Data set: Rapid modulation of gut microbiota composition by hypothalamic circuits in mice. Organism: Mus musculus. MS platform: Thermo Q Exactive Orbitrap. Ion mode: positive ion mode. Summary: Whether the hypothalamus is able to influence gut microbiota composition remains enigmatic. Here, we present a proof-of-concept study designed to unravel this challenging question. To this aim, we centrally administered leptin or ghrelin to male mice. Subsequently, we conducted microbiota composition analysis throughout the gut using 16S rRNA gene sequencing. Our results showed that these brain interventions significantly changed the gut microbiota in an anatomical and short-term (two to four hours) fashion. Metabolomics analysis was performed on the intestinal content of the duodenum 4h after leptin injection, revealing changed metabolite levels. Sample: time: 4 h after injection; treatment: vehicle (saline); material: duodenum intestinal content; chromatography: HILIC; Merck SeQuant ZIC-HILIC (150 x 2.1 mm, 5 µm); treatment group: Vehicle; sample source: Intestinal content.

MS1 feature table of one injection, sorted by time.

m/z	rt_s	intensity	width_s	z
75.057	786	2.5e5	32	-
145.097	786	2.2e5	26	-
127.087	786	2.0e5	70	-
278.134	786	1.8e5	26	-
235.092	786	1.6e5	16	-
132.109	786	1.4e5	29	-
102.066	786	1.3e5	77	-
125.107	786	1.1e5	67	-
93.059	786	9.7e4	26	-
160.133	786	7.9e4	64	-
444.317	786	6.6e4	29	-
240.925	786	6.1e4	19	-
119.083	786	6.1e4	13	-
107.060	786	6.1e4	74	-
282.279	786	5.9e4	90	-
170.117	786	5.3e4	52	-
183.975	786	5.1e4	19	-
158.922	786	5.1e4	26	-
186.149	786	4.5e4	19	-
130.159	789	1.6e6	109	-
122.096	789	1.2e6	35	1
161.092	789	6.6e5	29	-
90.059	789	4.6e5	29	-
134.081	789	4.2e5	32	-
73.076	789	3.2e5	19	-
144.081	789	2.6e5	22	-
187.108	789	2.0e5	61	-
231.170	789	1.8e5	19	-
169.061	789	1.6e5	48	-
183.113	789	1.5e5	38	-
175.107	789	1.5e5	35	-
215.139	789	1.4e5	32	-
136.076	789	1.3e5	382	-
155.081	789	1.3e5	29	-
156.138	789	1.2e5	77	-
131.120	789	1.2e5	22	-
180.102	789	1.2e5	22	-
190.107	789	1.2e5	26	-
156.102	789	1.1e5	22	-
100.112	789	1.1e5	84	-
118.075	789	8.9e4	42	-
114.128	789	8.6e4	26	-
137.107	789	8.5e4	19	-
196.097	789	7.0e4	67	-
124.087	789	6.8e4	22	-
90.063	789	6.5e4	22	-
140.070	789	5.7e4	42	-
83.050	789	5.6e4	35	-
282.119	789	5.5e4	19	-
144.138	789	5.3e4	84	-
166.097	789	5.2e4	55	-
156.077	789	5.0e4	71	-
164.930	789	4.4e4	22	-
248.124	792	6.0e5	13	-
204.098	792	3.9e5	22	-
430.302	792	1.2e5	19	-
368.229	792	8.3e4	22	-
78.045	792	7.1e4	90	-
112.089	792	6.1e4	26	-
469.276	792	6.1e4	13	-
158.964	792	4.6e4	13	-
136.062	795	1.3e6	70	-
121.065	795	1.0e6	22	-
132.066	795	1.0e6	32	-
61.040	795	8.8e5	13	-
91.052	795	8.2e5	29	1
164.092	795	5.9e5	74	-
87.044	795	5.4e5	29	-
114.062	795	5.3e5	32	-
132.107	795	5.1e5	32	-
114.062	795	5.1e5	26	-
150.076	795	4.8e5	13	-
86.060	795	4.6e5	42	-
88.112	795	3.2e5	93	-
112.087	795	3.1e5	13	-
116.107	795	2.8e5	13	-
180.087	795	2.7e5	29	-
133.099	795	2.6e5	16	-
103.087	795	2.4e5	35	-
125.071	795	2.3e5	38	-
118.083	795	2.2e5	26	-
118.090	795	2.1e5	45	-
77.091	795	2.0e5	35	-
89.071	795	1.9e5	32	-
118.082	795	1.8e5	32	-
114.100	795	1.7e5	35	-
140.082	795	1.7e5	29	-
120.090	795	1.7e5	19	-
75.055	795	1.7e5	29	-
132.143	795	1.6e5	29	-
161.107	795	1.5e5	35	-
114.055	795	1.4e5	38	-
62.061	795	1.4e5	16	-
101.060	795	1.3e5	29	-
110.059	795	1.3e5	157	-
107.967	795	1.2e5	19	-
117.102	795	1.2e5	29	-
166.094	795	1.2e5	22	-
154.086	795	9.9e4	26	-
73.084	795	9.4e4	35	-
157.097	795	9.3e4	131	-
300.201	795	7.1e4	29	-
344.227	795	7.1e4	84	-
167.083	795	7.1e4	22	-
126.091	795	6.5e4	61	-
98.071	795	5.8e4	26	-
129.074	795	4.7e4	35	-
160.076	798	1.3e6	19	1
79.990	798	1.3e6	16	-
88.076	798	9.5e5	19	-
79.043	798	7.0e5	35	-
373.280	798	5.4e5	32	-
136.048	798	5.0e5	22	-
110.027	798	4.5e5	35	-
138.116	798	3.8e5	35	-
60.081	798	3.2e5	109	-
372.311	798	3.2e5	48	-
131.090	798	2.2e5	35	-
121.081	798	2.1e5	29	-
92.110	798	1.9e5	38	-
375.223	798	1.9e5	13	-
114.091	798	1.8e5	208	-
185.128	798	1.7e5	48	-
158.117	798	1.7e5	42	-
112.051	798	1.5e5	813	-
153.066	798	1.5e5	35	-
149.074	798	1.3e5	32	-
109.076	798	1.2e5	35	-
143.081	798	1.2e5	74	-
484.324	798	1.2e5	26	-
130.109	798	1.1e5	125	-
76.042	798	1.1e5	22	-
76.037	798	9.8e4	26	-
103.054	798	9.6e4	45	-
74.071	798	9.3e4	61	-
155.118	798	9.2e4	54	-
171.113	798	8.9e4	45	-
187.144	798	7.2e4	32	-
152.107	798	7.0e4	83	-
146.060	798	6.8e4	80	-
192.108	798	6.5e4	58	-
167.118	798	5.1e4	29	-
111.092	802	8.0e5	35	1
67.042	802	6.0e5	67	-
201.123	802	1.9e5	42	-
123.092	802	1.5e5	48	-
135.092	802	1.2e5	61	-
126.066	802	1.1e5	48	-
167.084	802	7.5e4	35	-
123.100	802	7.2e4	87	-
80.037	802	7.0e4	189	-
156.077	802	6.5e4	22	-
131.081	805	1.6e6	19	-
258.132	805	9.2e5	16	-
117.066	805	7.1e5	22	-
163.071	805	5.1e5	13	-
371.169	805	4.9e5	19	1
83.080	805	2.4e5	87	-
364.064	805	1.2e5	19	-
117.068	805	9.5e4	29	-
115.072	805	9.2e4	26	-
74.098	805	5.9e4	32	-
104.107	808	1.4e6	16	1
794.298	808	1.1e6	13	-
553.168	808	7.4e5	13	-
64.777	808	1.9e5	13	-
166.026	808	1.9e5	16	-
173.128	808	1.6e5	19	-
443.589	808	1.3e5	13	-
168.091	808	8.5e4	48	-
258.088	811	1.1e6	16	-
175.110	811	1.8e5	32	-
358.035	811	1.3e5	16	-
387.296	811	1.1e5	13	-
357.355	811	9.5e4	164	-
104.053	811	5.1e4	122	-
266.159	814	7.0e5	16	-
308.090	814	4.7e5	19	-
83.058	814	4.5e5	45	-
382.226	814	3.0e5	16	-
515.355	814	2.9e5	13	-
83.041	814	2.1e5	74	-
77.036	814	1.3e5	150	-
138.103	818	8.4e5	13	-
60.081	818	2.6e5	67	-
145.985	818	5.9e4	115	-
145.097	818	4.6e4	131	-
269.161	821	1.6e6	16	-
275.135	821	1.6e6	10	-
387.271	821	4.8e5	13	-
608.089	821	3.6e5	13	-
625.115	821	3.0e5	13	-
78.046	821	1.0e5	16	-
182.092	821	1.0e5	13	-
155.075	821	6.9e4	122	-
451.266	821	5.8e4	22	-
154.086	821	5.7e4	118	-
149.107	821	5.0e4	35	-
124.087	821	4.7e4	54	-
149.071	821	4.5e4	45	-
75.076	821	4.5e4	35	-
87.055	821	4.4e4	51	-
324.059	824	1.7e5	19	-
138.058	824	1.5e5	16	-
542.068	824	1.1e5	19	-
348.310	824	4.7e4	48	-
222.149	824	3.3e4	16	-
261.119	827	6.2e5	13	-
372.224	827	2.3e5	16	-
114.033	827	2.0e5	29	-
283.101	827	1.9e5	13	-
517.334	827	1.5e5	13	-
613.343	827	1.3e5	10	-
204.087	827	1.2e5	67	-
132.107	827	1.2e5	22	-
166.093	827	7.9e4	42	-
110.060	827	7.5e4	32	-
142.117	827	7.3e4	70	-
124.076	827	7.3e4	32	-
190.144	827	7.0e4	109	-
123.100	827	6.5e4	51	-
219.129	827	5.8e4	13	-
388.305	827	4.9e4	48	-
226.012	827	4.9e4	51	-
86.024	827	4.8e4	51	-
107.049	827	4.7e4	45	-
81.048	827	3.4e4	22	-
142.026	831	3.7e5	54	-
437.250	831	3.7e5	16	1
329.193	831	3.4e5	13	-
456.318	831	2.4e5	19	1
374.182	831	1.7e5	16	-
84.044	831	1.1e5	372	-
430.302	831	1.1e5	22	-
238.099	831	4.2e4	48	-
154.990	831	4.0e4	45	-
98.071	831	4.0e4	58	-
234.956	831	3.5e4	35	-
114.062	834	5.9e5	45	-
416.286	834	5.9e4	42	-
158.964	834	4.9e4	42	-
419.240	834	4.4e4	13	-
193.082	837	1.6e6	13	-
234.108	837	1.2e6	13	-
190.082	837	1.8e5	13	-
348.070	837	1.7e5	58	-
345.249	837	1.5e5	22	-
294.129	837	1.4e5	16	-
81.042	837	1.2e5	32	-
560.319	837	9.0e4	19	-
375.259	837	5.0e4	19	-
164.008	837	4.3e4	42	-
97.063	837	4.2e4	19	-
303.145	840	3.7e5	13	-
245.186	840	3.0e5	13	-
387.271	840	2.9e5	16	-
340.198	840	2.1e5	19	-
425.251	843	2.5e5	16	-
538.298	843	4.1e4	19	-
334.663	846	1.9e5	13	-
391.237	846	1.5e5	16	-
401.061	846	1.1e5	13	-
462.273	846	6.0e4	22	-
220.093	850	2.5e5	16	-
460.313	850	9.7e4	16	-
148.993	850	6.4e4	29	-
361.208	850	6.4e4	16	-
137.046	853	1.4e6	35	-
121.065	853	3.9e5	96	-
61.029	853	2.9e5	13	-
456.293	853	2.6e5	19	-
231.170	853	2.4e5	16	-
114.128	853	2.3e5	19	-
121.076	853	2.0e5	13	-
441.245	853	1.9e5	16	-
128.143	853	1.3e5	16	-
229.155	853	1.2e5	102	-
215.139	853	1.2e5	22	-
417.245	853	1.2e5	13	-
175.116	853	1.2e5	77	-
78.046	853	1.1e5	80	-
130.123	853	1.1e5	54	-
205.097	853	1.0e5	186	-
190.107	853	9.9e4	22	-
132.107	853	9.7e4	16	-
614.842	853	8.8e4	13	-
126.128	853	8.7e4	19	-
166.094	853	8.2e4	19	-
486.303	853	6.2e4	19	-
144.138	853	6.2e4	54	-
228.650	853	5.8e4	16	-
199.001	853	5.7e4	51	-
151.087	853	5.5e4	48	-
131.120	853	5.2e4	176	-
228.196	853	5.1e4	51	-
188.128	853	5.0e4	35	-
411.235	853	4.7e4	42	-
209.092	853	4.6e4	26	-
404.192	853	4.2e4	16	-
147.115	853	4.2e4	29	-
153.102	853	4.0e4	35	-
122.084	856	1.6e6	22	-
123.055	856	1.2e6	22	-
301.187	856	3.2e5	16	-
144.081	856	1.6e5	121	-
584.376	856	1.6e5	13	-
181.988	856	1.5e5	64	-
114.055	856	9.2e4	54	-
632.339	856	7.1e4	16	-
186.981	856	5.7e4	54	-
400.295	856	5.3e4	42	-
199.975	856	5.1e4	38	-
389.239	856	4.7e4	16	-
442.277	856	4.6e4	26	-
80.948	856	4.2e4	32	-
291.129	856	4.0e4	19	-
127.061	856	3.5e4	42	-
100.076	859	1.6e6	29	-
359.265	859	5.1e5	32	1
67.042	859	4.6e5	19	-
342.156	859	4.0e5	16	-
370.208	859	1.9e5	19	-
115.072	859	9.6e4	51	-
466.277	859	8.2e4	13	-
160.133	859	6.8e4	154	-
106.069	859	6.2e4	128	-
426.321	859	4.6e4	19	-
183.084	859	4.5e4	54	-
219.134	859	4.1e4	35	-
170.081	859	3.4e4	35	-
227.125	862	1.5e6	51	-
136.048	862	6.0e5	54	-
373.255	862	2.8e5	13	-
107.967	862	1.9e5	45	-
173.078	862	1.1e5	51	-
90.977	862	9.1e4	51	-
209.946	862	7.5e4	45	-
141.958	862	6.1e4	54	-
271.074	862	4.6e4	45	-
139.988	862	4.4e4	42	-
567.360	862	4.0e4	13	-
476.306	862	3.8e4	35	-
214.253	862	3.7e4	54	-
269.160	866	9.7e5	13	-
141.113	866	7.9e5	221	-
340.198	866	4.7e5	13	-
114.034	866	2.6e5	29	-
331.234	866	1.2e5	13	-
156.077	866	9.7e4	61	-
68.050	866	4.6e4	51	-
228.122	866	3.7e4	42	-
287.117	869	1.4e6	10	-
326.182	869	7.9e4	35	-
96.057	872	5.6e4	359	-
171.113	872	4.6e4	51	-
64.016	875	1.6e6	10	-
72.081	875	1.3e6	35	-
94.062	875	1.3e6	13	-
86.096	875	1.2e6	10	-
185.071	875	1.1e6	16	-
125.000	875	1.0e6	16	-
131.081	875	7.9e5	16	-
98.984	875	3.6e5	13	-
367.115	875	3.3e5	13	-
166.026	875	3.2e5	16	-
138.116	875	2.4e5	13	-
92.059	875	2.2e5	16	-
87.044	875	2.0e5	16	-
150.076	875	1.9e5	13	-
641.738	875	1.9e5	10	-
90.078	875	1.8e5	13	-
134.106	875	1.8e5	16	-
485.632	875	1.4e5	13	-
140.011	875	9.6e4	16	-
114.077	875	7.0e4	67	-
92.002	875	6.6e4	32	-
159.113	875	6.4e4	90	-
99.055	875	5.6e4	67	-
199.108	875	5.4e4	32	-
114.050	875	5.2e4	93	-
162.058	875	5.0e4	118	-
252.144	875	4.8e4	19	-
95.056	875	4.6e4	77	-
297.132	878	1.3e6	22	1
389.121	878	1.2e6	22	1
184.084	878	1.0e6	16	-
222.029	878	9.6e5	19	-
184.080	878	9.4e5	19	-
114.062	878	7.8e5	64	-
62.060	878	6.7e5	19	-
67.042	878	5.4e5	29	-
86.071	878	4.9e5	224	-
117.066	878	3.4e5	19	-
184.058	878	3.3e5	16	-
572.187	878	2.8e5	19	-
469.663	878	2.7e5	16	-
561.196	878	2.4e5	13	-
91.783	878	1.4e5	13	-
441.175	878	1.4e5	19	-
405.093	878	1.2e5	16	-
